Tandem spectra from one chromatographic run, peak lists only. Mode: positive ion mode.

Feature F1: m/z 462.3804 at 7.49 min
(102.0725 | 9)
(111.0746 | 8)
(133.0859 | 8)
(145.0202 | 9)
(151.9239 | 8)
(157.0140 | 16)
(177.1078 | 9)
(188.1027 | 8)
(210.1247 | 11)
(224.0675 | 9)
(233.0815 | 8)
(254.1341 | 8)
(276.1563 | 8)
(295.6873 | 9)
(300.1603 | 7)
(320.1826 | 9)
(329.9935 | 9)
(340.2092 | 22)
(340.7044 | 12)
(341.2147 | 7)
(343.3280 | 8)
(348.7234 | 20)
(349.2264 | 18)
(349.7188 | 11)
(351.2010 | 14)
(358.2119 | 8)
(361.7124 | 8)
(376.7599 | 8)
(383.3122 | 13)
(445.3306 | 14)
(453.8386 | 100)
(454.0177 | 8)
(454.3396 | 59)
(454.8416 | 31)
(456.3182 | 63)
(456.8209 | 41)

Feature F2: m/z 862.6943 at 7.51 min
(117.0857 | 19)
(125.1296 | 20)
(133.0905 | 22)
(177.1104 | 20)
(219.1221 | 21)
(221.1404 | 22)
(265.1663 | 14)
(283.2652 | 19)
(328.8496 | 22)
(355.2304 | 20)
(357.2041 | 22)
(359.2210 | 21)
(370.2394 | 21)
(387.3452 | 20)
(441.2724 | 21)
(444.2468 | 19)
(587.3996 | 19)
(755.4448 | 22)
(779.5569 | 13)
(845.6190 | 100)
(846.6156 | 50)
(847.6210 | 19)
(860.4913 | 14)
(860.5613 | 20)

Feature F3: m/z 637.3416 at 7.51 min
(98.9848 | 9)
(105.0659 | 8)
(107.0509 | 10)
(119.0863 | 11)
(131.0812 | 11)
(133.0873 | 8)
(141.0692 | 8)
(147.1164 | 36)
(151.0161 | 7)
(157.0762 | 10)
(159.0795 | 10)
(175.0146 | 8)
(181.0372 | 8)
(199.0108 | 12)
(226.0938 | 8)
(227.0499 | 12)
(233.0298 | 9)
(239.0503 | 22)
(283.1012 | 10)
(287.2173 | 8)
(313.1211 | 8)
(337.0230 | 100)
(337.1069 | 8)
(338.1331 | 10)
(372.2316 | 9)
(393.0837 | 21)
(394.0931 | 8)
(395.0914 | 9)
(408.2446 | 13)
(469.1073 | 8)
(525.1746 | 15)
(581.2454 | 46)
(582.2408 | 23)
(583.2423 | 12)
(586.9034 | 8)
(602.0124 | 9)

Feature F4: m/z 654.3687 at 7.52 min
(105.0751 | 3)
(117.0922 | 3)
(128.0577 | 3)
(147.1168 | 14)
(148.1237 | 5)
(160.0780 | 3)
(163.0168 | 11)
(163.1286 | 3)
(164.9313 | 3)
(181.0266 | 3)
(187.0083 | 3)
(194.1024 | 3)
(227.0437 | 6)
(239.0469 | 12)
(250.2569 | 3)
(260.9927 | 3)
(270.9543 | 3)
(313.1738 | 3)
(322.2813 | 3)
(328.9830 | 3)
(336.7671 | 3)
(337.0214 | 41)
(337.0989 | 6)
(338.0232 | 10)
(338.1105 | 4)
(375.2101 | 3)
(393.0862 | 15)
(525.1797 | 4)
(526.6932 | 3)
(581.2407 | 6)
(582.2429 | 4)
(619.4047 | 3)
(637.3040 | 100)
(638.3080 | 36)
(639.3099 | 9)
(641.3172 | 3)

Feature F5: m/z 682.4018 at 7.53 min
(141.0730 | 9)
(142.0734 | 8)
(143.1087 | 8)
(147.1115 | 19)
(176.0167 | 12)
(213.1276 | 11)
(227.0472 | 7)
(240.0443 | 8)
(254.9715 | 9)
(260.9941 | 8)
(278.9087 | 9)
(299.1451 | 10)
(306.2880 | 9)
(337.0243 | 33)
(337.1156 | 7)
(338.0286 | 7)
(338.1092 | 15)
(339.1831 | 8)
(360.2468 | 10)
(365.1386 | 30)
(365.1994 | 9)
(366.1420 | 20)
(393.0881 | 13)
(395.0912 | 8)
(412.2272 | 12)
(526.1877 | 16)
(582.2590 | 7)
(600.2430 | 8)
(637.3032 | 31)
(638.3101 | 100)
(639.3134 | 38)
(640.3190 | 14)
(641.3184 | 8)
(660.3094 | 7)
(662.3257 | 8)
(679.4134 | 8)

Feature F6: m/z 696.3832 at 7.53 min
(147.1178 | 5)
(163.0220 | 10)
(177.1157 | 6)
(221.0363 | 6)
(239.0491 | 6)
(283.1749 | 5)
(337.0224 | 12)
(338.0209 | 10)
(338.0527 | 6)
(375.8805 | 7)
(387.1457 | 6)
(393.2013 | 6)
(469.1323 | 11)
(525.1754 | 9)
(558.3461 | 5)
(581.2368 | 7)
(637.3058 | 33)
(638.3162 | 10)
(659.1317 | 6)
(659.2892 | 100)
(660.2939 | 22)
(664.4764 | 5)
(666.3005 | 6)
(674.2981 | 5)
(677.2931 | 8)
(692.4916 | 6)
(694.4904 | 4)

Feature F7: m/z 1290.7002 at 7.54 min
(239.0431 | 7)
(293.2121 | 6)
(295.1046 | 6)
(296.1147 | 5)
(325.1681 | 7)
(375.2255 | 6)
(393.0941 | 13)
(394.0967 | 6)
(413.0511 | 6)
(458.0213 | 6)
(525.1750 | 8)
(526.1934 | 12)
(581.2465 | 100)
(581.3411 | 6)
(582.2495 | 22)
(603.3329 | 7)
(637.3057 | 92)
(638.3082 | 27)
(642.8538 | 7)
(648.9677 | 6)
(654.3294 | 31)
(655.3303 | 15)
(656.2764 | 6)
(657.4734 | 7)
(659.2909 | 53)
(660.2874 | 6)
(865.0815 | 6)
(970.4592 | 6)
(974.9762 | 9)
(975.4562 | 7)
(977.9344 | 7)
(978.3409 | 7)
(1057.7469 | 6)
(1188.2983 | 6)
(1273.5917 | 12)
(1274.6213 | 7)

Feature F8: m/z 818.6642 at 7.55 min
(115.0574 | 35)
(133.0828 | 34)
(167.0164 | 34)
(179.9582 | 35)
(263.1441 | 31)
(299.3179 | 35)
(334.9601 | 31)
(337.1031 | 31)
(346.9717 | 34)
(366.3669 | 31)
(416.2130 | 31)
(462.0768 | 31)
(485.2853 | 32)
(495.1721 | 37)
(516.7711 | 32)
(525.1846 | 26)
(590.1014 | 31)
(603.3012 | 32)
(621.0836 | 32)
(656.9135 | 35)
(659.2768 | 35)
(694.2247 | 35)
(698.3744 | 45)
(721.5392 | 32)
(732.1682 | 34)
(745.8094 | 32)
(756.2734 | 21)
(757.5529 | 27)
(800.2322 | 34)
(801.4531 | 31)
(801.5903 | 100)
(802.6005 | 56)
(815.5540 | 37)
(816.2674 | 35)

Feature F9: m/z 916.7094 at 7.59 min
(109.0992 | 19)
(121.0995 | 23)
(155.9868 | 19)
(174.1463 | 18)
(175.9856 | 26)
(185.9518 | 24)
(225.1252 | 19)
(229.9279 | 23)
(234.9702 | 19)
(238.9611 | 19)
(245.0104 | 19)
(247.9352 | 18)
(248.9084 | 23)
(248.9911 | 18)
(250.9132 | 21)
(309.2790 | 63)
(310.2801 | 55)
(310.3165 | 22)
(319.9268 | 22)
(345.2295 | 18)
(375.2371 | 19)
(433.9444 | 21)
(453.9462 | 27)
(454.9377 | 20)
(545.9598 | 29)
(565.9563 | 47)
(573.4567 | 19)
(585.9551 | 19)
(618.1290 | 19)
(676.0215 | 21)
(677.9744 | 69)
(678.9764 | 24)
(704.8569 | 21)
(789.9955 | 100)
(834.9127 | 19)
(908.0800 | 20)

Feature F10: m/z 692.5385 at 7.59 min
(117.0965 | 64)
(133.0896 | 51)
(137.1314 | 59)
(142.9375 | 56)
(170.0930 | 51)
(176.1012 | 49)
(225.2625 | 54)
(274.1479 | 82)
(317.7007 | 64)
(365.1425 | 54)
(365.8875 | 67)
(410.8076 | 49)
(429.8374 | 62)
(527.4054 | 49)
(558.7361 | 54)
(571.4096 | 79)
(583.4408 | 51)
(636.9546 | 49)
(672.5442 | 51)
(689.4944 | 77)
(689.5417 | 69)
(689.9807 | 33)
(690.4214 | 49)
(690.5102 | 100)
(690.6042 | 49)

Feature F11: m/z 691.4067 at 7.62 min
(131.0016 | 20)
(161.1299 | 20)
(169.1144 | 25)
(195.0232 | 24)
(199.1372 | 25)
(201.1229 | 21)
(218.1638 | 22)
(232.1204 | 21)
(233.1787 | 21)
(235.1410 | 22)
(243.1189 | 20)
(245.8576 | 21)
(249.1669 | 25)
(285.2867 | 21)
(310.1870 | 20)
(335.1894 | 26)
(337.1027 | 21)
(339.9013 | 20)
(350.2197 | 28)
(353.9016 | 24)
(360.1828 | 22)
(365.1350 | 20)
(375.2796 | 20)
(407.2171 | 21)
(416.2576 | 21)
(571.4138 | 100)
(591.4617 | 27)
(603.3013 | 22)
(622.3626 | 22)
(651.4369 | 21)
(667.4012 | 23)
(669.5035 | 21)
(675.4739 | 26)
(687.5452 | 48)
(688.5450 | 73)
(689.5443 | 28)

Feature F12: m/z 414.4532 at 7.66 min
(125.1297 | 17)
(143.0660 | 14)
(162.9053 | 12)
(167.1731 | 12)
(225.1134 | 13)
(361.3874 | 13)
(366.4106 | 9)
(375.8537 | 14)
(378.4017 | 10)
(396.4188 | 100)
(397.4214 | 30)
(398.3115 | 12)
(412.3659 | 22)

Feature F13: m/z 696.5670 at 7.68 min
(96.0888 | 10)
(133.0851 | 10)
(152.1520 | 9)
(207.1505 | 10)
(221.1399 | 10)
(309.1900 | 19)
(309.2785 | 100)
(310.2824 | 50)
(338.0931 | 10)
(343.9232 | 10)
(421.3762 | 12)
(441.3625 | 9)
(593.4000 | 10)
(679.4987 | 39)
(680.5046 | 11)
(681.5099 | 9)

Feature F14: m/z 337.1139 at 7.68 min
(107.0202 | 67)
(290.3156 | 50)
(295.8498 | 100)
(303.1786 | 50)
(335.2226 | 45)

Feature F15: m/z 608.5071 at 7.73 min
(95.0857 | 8)
(107.9651 | 5)
(117.1180 | 6)
(133.0849 | 8)
(152.0980 | 6)
(153.0016 | 6)
(177.1092 | 5)
(215.1438 | 6)
(221.1309 | 6)
(223.1548 | 7)
(241.2500 | 6)
(254.1405 | 8)
(270.8365 | 7)
(282.2021 | 7)
(283.1783 | 6)
(289.1208 | 6)
(309.2793 | 100)
(310.2831 | 34)
(311.2799 | 4)
(313.1599 | 8)
(317.6936 | 6)
(325.2076 | 7)
(329.2952 | 6)
(363.2530 | 7)
(365.1408 | 7)
(382.6524 | 6)
(441.3575 | 6)
(445.2993 | 6)
(463.2912 | 6)
(541.3676 | 7)
(587.8961 | 6)
(591.4468 | 44)
(592.4523 | 16)
(605.1729 | 6)

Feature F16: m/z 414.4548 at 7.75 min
(107.0715 | 7)
(107.9688 | 6)
(125.0652 | 6)
(125.1319 | 5)
(143.0695 | 4)
(162.9357 | 5)
(178.1014 | 5)
(268.1537 | 5)
(269.8657 | 5)
(273.1679 | 6)
(301.2164 | 3)
(317.3038 | 5)
(329.0228 | 7)
(339.2162 | 5)
(352.4004 | 5)
(366.4050 | 4)
(367.3938 | 6)
(378.4058 | 9)
(396.4188 | 100)
(397.2644 | 4)
(397.3202 | 5)
(397.4259 | 15)
(398.4272 | 6)
(412.3693 | 6)

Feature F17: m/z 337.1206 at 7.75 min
(239.1794 | 100)
(334.9273 | 95)
(335.2585 | 95)

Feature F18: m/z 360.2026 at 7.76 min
(103.0551 | 9)
(105.0320 | 30)
(106.0381 | 9)
(110.0399 | 10)
(163.0758 | 100)
(164.0799 | 17)
(165.0795 | 8)
(186.9812 | 7)
(190.1261 | 7)
(311.9543 | 7)
(358.3119 | 13)

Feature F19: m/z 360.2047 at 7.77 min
(105.0332 | 46)
(106.0361 | 5)
(107.9662 | 8)
(163.0755 | 100)
(164.0798 | 34)
(233.1271 | 8)
(305.9611 | 8)
(315.9279 | 9)
(339.2198 | 8)

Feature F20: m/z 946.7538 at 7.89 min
(109.1013 | 49)
(209.0175 | 49)
(238.9612 | 59)
(257.0681 | 67)
(345.1928 | 59)
(375.1488 | 49)
(443.9707 | 51)
(670.4609 | 49)
(711.3541 | 51)
(764.9562 | 49)
(802.1497 | 46)
(905.0995 | 51)
(929.6705 | 100)
(943.9875 | 87)

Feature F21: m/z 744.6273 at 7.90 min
(113.0588 | 93)
(129.9888 | 76)
(131.0700 | 76)
(173.1536 | 66)
(177.1126 | 79)
(200.0952 | 86)
(250.1975 | 69)
(253.1370 | 69)
(275.1598 | 72)
(289.1617 | 76)
(289.1989 | 100)
(299.2383 | 66)
(311.2036 | 66)
(319.2444 | 69)
(339.0884 | 83)
(344.2775 | 93)
(368.2114 | 66)
(378.2591 | 66)
(388.2932 | 90)
(397.2412 | 69)
(405.3246 | 66)
(466.1376 | 86)
(467.3445 | 72)
(502.9048 | 93)
(507.2703 | 79)
(521.3918 | 66)
(552.8779 | 79)
(557.3466 | 72)
(568.3223 | 66)
(572.7529 | 72)
(591.8998 | 69)
(615.2316 | 66)
(648.4166 | 66)
(663.4476 | 69)
(702.1367 | 72)
(727.5599 | 72)

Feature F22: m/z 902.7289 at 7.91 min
(105.0283 | 57)
(131.0676 | 68)
(133.0819 | 84)
(173.1559 | 54)
(177.1132 | 54)
(179.1803 | 51)
(203.1156 | 51)
(220.1476 | 62)
(231.1938 | 59)
(232.1992 | 62)
(247.8944 | 51)
(349.2493 | 97)
(368.9249 | 59)
(383.3490 | 54)
(392.8192 | 54)
(437.8381 | 54)
(440.8760 | 51)
(505.8693 | 57)
(561.2346 | 51)
(594.1120 | 57)
(661.1038 | 76)
(680.4487 | 62)
(713.1580 | 59)
(721.1496 | 68)
(861.5887 | 57)
(885.6492 | 100)
(886.6464 | 84)
(887.6501 | 38)
(888.6625 | 54)

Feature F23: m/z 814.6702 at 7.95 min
(123.0413 | 22)
(133.0782 | 25)
(141.0896 | 27)
(169.1909 | 26)
(184.0700 | 22)
(221.1457 | 28)
(254.1437 | 27)
(327.0962 | 25)
(332.0663 | 26)
(337.1043 | 16)
(339.3214 | 16)
(353.2196 | 18)
(374.9137 | 22)
(423.7750 | 31)
(461.2993 | 26)
(543.3540 | 22)
(639.8431 | 22)
(698.4531 | 31)
(728.8312 | 24)
(764.6808 | 26)
(766.5897 | 22)
(797.5941 | 100)
(798.6035 | 41)

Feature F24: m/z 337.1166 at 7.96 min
(105.0364 | 86)
(193.1149 | 100)
(197.9941 | 100)
(215.0650 | 100)
(248.9001 | 91)

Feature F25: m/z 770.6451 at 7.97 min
(113.1291 | 40)
(115.0765 | 42)
(117.0879 | 40)
(124.0821 | 44)
(129.0722 | 40)
(133.0896 | 47)
(141.0659 | 40)
(166.0875 | 62)
(177.1107 | 40)
(199.1203 | 44)
(221.2351 | 24)
(227.2032 | 47)
(257.0169 | 42)
(280.1652 | 36)
(297.2739 | 35)
(320.2003 | 35)
(322.2849 | 36)
(379.9387 | 44)
(404.2095 | 35)
(442.9655 | 35)
(515.3031 | 40)
(558.2945 | 36)
(681.7559 | 38)
(704.9202 | 35)
(723.6073 | 35)
(733.4489 | 38)
(753.4845 | 35)
(753.5677 | 100)
(754.5600 | 44)
(755.5792 | 31)
(756.4453 | 42)
(767.5146 | 36)
(768.5002 | 40)

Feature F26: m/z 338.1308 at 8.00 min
(127.0494 | 80)
(190.9244 | 84)
(212.9910 | 80)
(218.0490 | 88)
(292.7490 | 100)

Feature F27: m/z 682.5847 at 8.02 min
(117.0922 | 31)
(133.0841 | 31)
(168.1101 | 34)
(169.1557 | 35)
(177.1091 | 26)
(217.1284 | 32)
(225.1819 | 31)
(244.1242 | 32)
(265.9638 | 31)
(297.2740 | 40)
(302.2202 | 34)
(304.6688 | 42)
(312.1474 | 37)
(337.1098 | 68)
(338.1035 | 52)
(354.2157 | 34)
(365.1353 | 66)
(367.1360 | 47)
(371.1621 | 40)
(376.1813 | 35)
(384.3733 | 32)
(411.2630 | 34)
(415.2564 | 68)
(451.2556 | 50)
(459.8315 | 32)
(495.0038 | 37)
(529.2768 | 23)
(565.3443 | 34)
(597.3047 | 31)
(637.1603 | 34)
(663.4827 | 34)
(665.5215 | 100)
(666.5159 | 77)
(667.5327 | 61)
(668.5109 | 47)
(680.5900 | 27)

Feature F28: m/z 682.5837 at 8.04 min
(109.1013 | 21)
(111.1166 | 26)
(117.0923 | 31)
(146.0949 | 19)
(161.1137 | 23)
(167.1732 | 21)
(177.1106 | 30)
(210.8467 | 20)
(221.1311 | 20)
(243.1593 | 21)
(250.8708 | 19)
(259.1347 | 19)
(263.2410 | 24)
(265.1800 | 22)
(267.9976 | 28)
(283.2520 | 19)
(289.2461 | 19)
(310.2712 | 20)
(322.2923 | 23)
(323.7109 | 21)
(336.2022 | 20)
(337.1066 | 48)
(338.1111 | 30)
(365.1371 | 29)
(366.1375 | 23)
(371.0972 | 22)
(375.2143 | 23)
(460.2753 | 19)
(542.8308 | 20)
(577.4968 | 20)
(615.4532 | 22)
(665.5182 | 100)
(666.5215 | 56)
(672.3980 | 20)
(679.9511 | 21)
(680.6126 | 25)

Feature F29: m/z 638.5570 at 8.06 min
(98.9671 | 17)
(102.0665 | 26)
(117.0922 | 17)
(133.0805 | 18)
(177.1105 | 20)
(182.1170 | 16)
(221.1370 | 21)
(230.1527 | 17)
(256.1604 | 17)
(259.1378 | 23)
(265.1734 | 16)
(279.8493 | 19)
(293.2055 | 16)
(294.7292 | 19)
(295.1868 | 19)
(305.2175 | 20)
(309.1900 | 30)
(321.2794 | 18)
(326.9813 | 16)
(327.2007 | 21)
(339.3201 | 17)
(341.3141 | 18)
(371.2285 | 18)
(383.3471 | 17)
(401.2533 | 21)
(548.0497 | 19)
(568.0233 | 18)
(596.3773 | 18)
(621.4932 | 100)
(622.4979 | 78)
(625.4665 | 18)
(630.4486 | 17)
(631.4424 | 21)
(635.4605 | 18)
(636.0621 | 20)
(636.4470 | 39)

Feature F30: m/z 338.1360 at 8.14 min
(112.0890 | 100)
(237.0809 | 68)

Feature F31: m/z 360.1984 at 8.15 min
(105.0324 | 20)
(105.0700 | 5)
(106.0352 | 6)
(123.9405 | 6)
(131.0539 | 7)
(152.8198 | 6)
(155.0744 | 8)
(158.9657 | 6)
(163.0746 | 100)
(164.0749 | 11)
(192.9354 | 6)
(358.2347 | 8)
(358.2611 | 6)
(358.3021 | 6)

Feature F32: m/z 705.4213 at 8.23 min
(107.9704 | 19)
(142.9423 | 18)
(184.0808 | 21)
(233.1392 | 19)
(239.0881 | 14)
(251.1888 | 19)
(265.1636 | 18)
(332.8167 | 22)
(346.7495 | 22)
(348.9260 | 19)
(359.8960 | 18)
(365.1368 | 83)
(366.1348 | 13)
(385.1065 | 25)
(415.7344 | 24)
(428.3014 | 19)
(487.3196 | 19)
(495.2560 | 19)
(529.3798 | 19)
(532.2197 | 23)
(534.4557 | 18)
(581.4064 | 18)
(582.4918 | 24)
(583.4965 | 15)
(585.4328 | 59)
(586.4354 | 100)
(601.4431 | 17)
(603.4368 | 16)
(604.4391 | 17)
(605.0947 | 19)
(605.4566 | 28)
(625.4308 | 16)
(626.4376 | 20)
(658.4678 | 16)
(669.3542 | 19)
(702.5364 | 20)

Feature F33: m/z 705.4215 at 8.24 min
(112.0911 | 26)
(133.0899 | 22)
(142.9388 | 22)
(177.1078 | 28)
(183.0895 | 26)
(184.8991 | 22)
(219.1427 | 24)
(223.1310 | 26)
(237.0730 | 22)
(239.0855 | 24)
(264.2353 | 23)
(283.2619 | 22)
(285.1086 | 25)
(288.1548 | 22)
(309.2213 | 23)
(317.2437 | 22)
(319.0559 | 22)
(327.0730 | 23)
(365.1338 | 100)
(366.1264 | 18)
(405.2895 | 24)
(433.8367 | 26)
(439.1868 | 39)
(444.7751 | 26)
(449.3277 | 23)
(458.9494 | 22)
(541.4206 | 20)
(581.7277 | 22)
(585.4263 | 90)
(586.4402 | 30)
(604.4346 | 41)
(605.4567 | 19)
(626.5253 | 18)
(660.4596 | 22)
(665.1738 | 22)
(665.6609 | 27)

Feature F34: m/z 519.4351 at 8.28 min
(115.1131 | 13)
(117.0897 | 9)
(135.0003 | 7)
(173.1535 | 9)
(193.1428 | 17)
(214.1577 | 10)
(231.1955 | 13)
(241.2003 | 7)
(242.9301 | 7)
(243.1736 | 14)
(247.9009 | 8)
(261.2065 | 6)
(269.7198 | 11)
(272.1994 | 15)
(289.2311 | 6)
(298.7414 | 13)
(301.7370 | 8)
(303.2030 | 7)
(327.7658 | 12)
(372.2512 | 6)
(409.8597 | 7)
(414.8274 | 7)
(419.7986 | 8)
(427.7919 | 7)
(446.3216 | 7)
(463.3689 | 8)
(466.3910 | 6)
(476.3577 | 8)
(510.8928 | 100)
(510.9623 | 7)
(511.3940 | 66)
(513.3716 | 37)
(513.8758 | 19)

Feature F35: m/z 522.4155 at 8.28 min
(115.1121 | 18)
(117.0885 | 16)
(173.1519 | 34)
(174.1530 | 11)
(175.1318 | 16)
(185.1319 | 10)
(186.0094 | 10)
(191.9289 | 10)
(231.1955 | 16)
(233.1738 | 27)
(241.1948 | 12)
(243.1762 | 20)
(248.1890 | 10)
(269.7174 | 12)
(270.2207 | 12)
(272.2000 | 23)
(273.1912 | 10)
(301.2208 | 28)
(327.7586 | 11)
(388.7675 | 10)
(406.2512 | 11)
(474.2381 | 12)
(482.8625 | 11)
(484.3710 | 10)
(502.8738 | 10)
(510.8929 | 62)
(511.3963 | 100)
(511.8907 | 20)
(513.3695 | 54)
(513.8763 | 34)
(514.3719 | 17)
(514.8978 | 11)
(514.9970 | 10)
(519.4064 | 24)
(519.9157 | 27)
(520.4035 | 21)

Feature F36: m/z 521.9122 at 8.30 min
(115.1103 | 27)
(173.1539 | 61)
(175.1286 | 14)
(185.1360 | 15)
(214.1532 | 21)
(231.1962 | 32)
(233.1778 | 18)
(241.2002 | 15)
(243.1773 | 23)
(269.7178 | 34)
(270.2200 | 18)
(289.2379 | 10)
(291.2231 | 12)
(298.7385 | 39)
(347.2745 | 10)
(356.7730 | 9)
(359.2650 | 9)
(369.2463 | 13)
(459.2698 | 11)
(510.8938 | 100)
(511.3961 | 72)
(511.8935 | 16)
(512.3946 | 21)
(513.3715 | 47)
(513.8710 | 39)
(514.3698 | 25)
(514.8788 | 13)
(519.4053 | 77)
(519.9065 | 57)

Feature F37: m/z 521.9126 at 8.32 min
(115.1108 | 18)
(173.1542 | 31)
(185.1344 | 12)
(214.1477 | 12)
(215.1510 | 12)
(231.1954 | 29)
(233.1765 | 15)
(243.1789 | 20)
(270.2214 | 11)
(272.1992 | 10)
(272.6990 | 13)
(285.0148 | 10)
(289.2448 | 12)
(299.2394 | 12)
(387.2672 | 11)
(425.3360 | 11)
(463.2401 | 11)
(480.3795 | 12)
(510.8915 | 100)
(511.3952 | 61)
(511.8910 | 12)
(512.3839 | 13)
(513.3690 | 41)
(513.8695 | 29)
(514.3753 | 23)
(518.6531 | 13)
(519.3979 | 39)
(519.9049 | 16)
(520.4078 | 32)

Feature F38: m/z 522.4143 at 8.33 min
(115.1075 | 19)
(117.0908 | 28)
(173.1510 | 49)
(214.1561 | 13)
(231.1944 | 23)
(241.1968 | 13)
(242.2051 | 19)
(243.1801 | 24)
(269.7161 | 13)
(271.1997 | 13)
(272.1977 | 37)
(298.7291 | 16)
(299.2411 | 14)
(301.2221 | 13)
(307.2491 | 13)
(323.8072 | 13)
(354.9269 | 13)
(357.7680 | 13)
(359.7639 | 14)
(385.8011 | 14)
(510.8944 | 65)
(511.3903 | 100)
(511.8899 | 37)
(513.3719 | 46)
(513.8715 | 36)
(514.3758 | 27)
(515.2804 | 13)
(517.6661 | 13)
(519.4082 | 54)
(519.9077 | 51)
(520.4063 | 56)
(520.9135 | 21)

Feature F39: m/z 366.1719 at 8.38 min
(107.9684 | 100)

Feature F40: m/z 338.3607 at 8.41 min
(100.0738 | 23)
(109.1034 | 21)
(111.1144 | 20)
(114.0886 | 45)
(121.0996 | 21)
(124.1266 | 25)
(125.1342 | 22)
(126.1348 | 26)
(127.9926 | 26)
(135.1220 | 26)
(137.1315 | 29)
(139.1106 | 23)
(149.1288 | 60)
(151.0945 | 33)
(153.1272 | 26)
(153.1641 | 41)
(156.1396 | 26)
(156.1608 | 21)
(167.1433 | 33)
(167.1732 | 23)
(170.1528 | 52)
(177.1662 | 43)
(178.1705 | 32)
(184.1700 | 36)
(195.1704 | 22)
(197.1922 | 24)
(207.2073 | 20)
(224.2493 | 21)
(226.2174 | 20)
(240.2344 | 34)
(268.2647 | 26)
(273.8717 | 22)
(303.3043 | 79)
(304.3013 | 31)
(321.3138 | 100)
(322.3145 | 47)

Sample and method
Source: Homo sapiens
Acquired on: maXis
Sample: material: skin swab
Data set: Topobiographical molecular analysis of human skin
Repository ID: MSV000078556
